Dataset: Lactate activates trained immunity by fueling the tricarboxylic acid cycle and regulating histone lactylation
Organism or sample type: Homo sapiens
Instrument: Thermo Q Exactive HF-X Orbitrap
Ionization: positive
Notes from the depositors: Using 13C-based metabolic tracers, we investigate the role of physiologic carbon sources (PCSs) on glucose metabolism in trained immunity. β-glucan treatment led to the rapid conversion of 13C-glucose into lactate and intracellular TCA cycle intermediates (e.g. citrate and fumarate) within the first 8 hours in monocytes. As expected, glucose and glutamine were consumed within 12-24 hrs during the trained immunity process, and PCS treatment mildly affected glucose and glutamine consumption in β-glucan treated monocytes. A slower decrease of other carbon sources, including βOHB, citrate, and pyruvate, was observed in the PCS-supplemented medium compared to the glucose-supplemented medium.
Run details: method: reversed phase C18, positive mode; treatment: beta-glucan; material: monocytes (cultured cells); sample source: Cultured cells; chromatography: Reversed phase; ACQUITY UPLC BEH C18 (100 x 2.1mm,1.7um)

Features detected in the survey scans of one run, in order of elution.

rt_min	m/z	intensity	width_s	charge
10.11	792.4796	6.6e4	7	-
10.11	888.5921	6.0e4	11	-
10.16	788.4860	1.9e5	5	1
10.16	854.5868	1.9e5	7	-
10.16	914.6103	1.4e5	13	1
10.16	936.5931	1.1e5	17	1
10.16	890.6092	8.4e4	14	-
10.16	712.5865	7.7e4	8	-
10.16	760.4888	4.9e4	12	-
10.19	652.5499	1.9e5	7	-
10.19	722.4741	1.7e5	14	1
10.19	912.5934	1.5e5	20	1
10.19	688.5865	1.3e5	8	-
10.19	740.4851	1.2e5	15	1
10.19	657.5051	6.5e4	7	-
10.19	914.6618	6.3e4	6	-
10.22	823.6377	1.0e5	22	-
10.22	916.5663	4.4e4	6	-
10.25	748.4894	1.7e5	7	1
10.25	740.5212	1.6e5	14	1
10.25	890.4612	1.1e5	26	1
10.25	770.5306	1.0e5	14	1
10.25	742.5010	7.2e4	11	-
10.25	746.5311	3.7e4	30	-
10.27	646.5759	1.7e5	12	1
10.27	826.4985	1.7e5	17	1
10.27	792.5150	1.4e5	9	-
10.27	832.5099	1.2e5	14	1
10.27	764.4833	1.1e5	7	-
10.27	824.4832	9.0e4	9	-
10.27	762.4670	8.3e4	16	-
10.27	768.5148	6.7e4	26	1
10.27	724.4896	5.7e4	14	-
10.29	795.6327	1.9e5	6	-
10.29	784.5810	1.8e5	7	-
10.29	890.5503	1.6e5	6	1
10.29	816.5368	1.6e5	29	-
10.29	906.5446	1.5e5	7	1
10.29	916.5451	1.5e5	12	1
10.29	706.4785	1.5e5	4	1
